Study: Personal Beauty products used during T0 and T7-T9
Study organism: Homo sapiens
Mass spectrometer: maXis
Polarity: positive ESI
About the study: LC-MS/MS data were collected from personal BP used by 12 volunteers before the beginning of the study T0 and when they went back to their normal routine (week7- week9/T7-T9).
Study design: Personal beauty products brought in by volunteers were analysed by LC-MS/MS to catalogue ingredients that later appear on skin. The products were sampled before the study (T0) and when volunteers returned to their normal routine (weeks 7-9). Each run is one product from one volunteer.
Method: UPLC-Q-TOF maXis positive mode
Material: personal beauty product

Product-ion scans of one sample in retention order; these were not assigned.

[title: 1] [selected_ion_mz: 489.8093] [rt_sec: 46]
156.888 : 48
172.867 : 54
188.107 : 42
208.880 : 41
215.016 : 40
244.178 : 69
260.786 : 59
264.882 : 45
267.812 : 60
292.860 : 48
294.799 : 46
322.791 : 51
345.301 : 69
368.803 : 62
369.964 : 42
386.089 : 43
420.300 : 43
446.751 : 54
464.231 : 42
465.088 : 50
487.201 : 41
489.811 : 100

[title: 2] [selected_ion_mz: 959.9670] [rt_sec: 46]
119.089 : 26
211.908 : 21
231.916 : 19
245.974 : 22
254.845 : 20
295.909 : 22
303.896 : 17
304.783 : 19
352.849 : 20
381.809 : 21
491.031 : 25
500.708 : 17
510.767 : 22
646.320 : 18
650.700 : 21
666.120 : 22
769.048 : 19
820.815 : 17
823.860 : 27
862.786 : 18
948.163 : 23
959.957 : 100

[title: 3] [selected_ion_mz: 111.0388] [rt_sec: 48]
88.018 : 29
93.069 : 98
96.005 : 88
99.016 : 100
102.040 : 80
108.056 : 17

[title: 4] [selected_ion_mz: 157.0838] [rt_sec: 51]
102.096 : 7
111.981 : 7
120.978 : 4
133.048 : 18
138.141 : 9
139.110 : 11
140.144 : 9
157.083 : 100

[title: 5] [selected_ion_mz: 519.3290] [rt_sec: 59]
172.119 : 16
179.068 : 18
189.130 : 39
205.956 : 19
239.135 : 19
249.148 : 29
250.151 : 22
251.148 : 17
254.008 : 16
255.140 : 20
271.153 : 14
293.173 : 100
294.178 : 17
294.870 : 16
299.109 : 14
309.057 : 18
313.110 : 18
323.045 : 15
329.765 : 18
337.203 : 16
392.246 : 19
417.130 : 17

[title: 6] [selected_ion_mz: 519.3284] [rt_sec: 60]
161.132 : 12
167.032 : 11
215.103 : 12
217.058 : 16
228.118 : 13
243.095 : 14
249.146 : 33
250.122 : 11
267.158 : 12
271.186 : 11
276.135 : 12
277.157 : 10
278.864 : 11
290.160 : 11
293.174 : 100
293.233 : 12
294.174 : 44
295.181 : 10
296.032 : 13
297.024 : 10
405.006 : 11
406.203 : 10

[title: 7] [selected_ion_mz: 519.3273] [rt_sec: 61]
179.076 : 14
183.032 : 13
189.130 : 20
206.139 : 17
232.931 : 14
249.148 : 23
250.150 : 17
278.133 : 14
279.066 : 19
290.088 : 17
292.097 : 15
292.284 : 16
293.174 : 100
294.178 : 38
295.168 : 27
296.028 : 17
305.137 : 16
334.194 : 13
343.375 : 15
375.960 : 14
381.221 : 14
425.224 : 14

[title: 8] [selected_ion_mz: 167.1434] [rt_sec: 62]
149.076 : 32
149.133 : 48
151.100 : 61
167.141 : 100

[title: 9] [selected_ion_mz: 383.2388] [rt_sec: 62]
155.065 : 14
157.084 : 100
158.086 : 18
158.105 : 15
213.090 : 15
214.040 : 15
229.085 : 15
252.006 : 14
254.128 : 12
255.143 : 13
260.053 : 19
262.824 : 14
277.160 : 12
283.119 : 12
287.144 : 14
290.045 : 12
297.100 : 12
322.148 : 13
333.101 : 15
342.068 : 13
343.065 : 12
359.138 : 19

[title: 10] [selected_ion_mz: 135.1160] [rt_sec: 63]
91.058 : 29
107.052 : 26
120.091 : 34
135.119 : 100

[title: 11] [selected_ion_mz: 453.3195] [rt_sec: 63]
107.089 : 18
121.107 : 16
135.118 : 58
149.130 : 17
151.108 : 16
153.126 : 24
159.114 : 20
177.129 : 33
209.152 : 55
210.157 : 15
211.106 : 17
223.992 : 21
225.109 : 14
227.070 : 22
227.164 : 70
228.120 : 100
228.162 : 37
229.097 : 23
229.124 : 21
229.178 : 13
250.169 : 14
320.715 : 24

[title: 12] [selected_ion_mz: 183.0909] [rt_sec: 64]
93.067 : 19
97.969 : 41
113.962 : 38
114.956 : 22
127.081 : 21
127.975 : 23
133.053 : 18
134.059 : 20
135.120 : 39
141.046 : 19
141.955 : 61
144.061 : 22
145.990 : 35
153.067 : 22
155.055 : 23
156.137 : 62
159.968 : 100
160.096 : 21
163.081 : 19
169.083 : 33
172.084 : 70
173.093 : 22
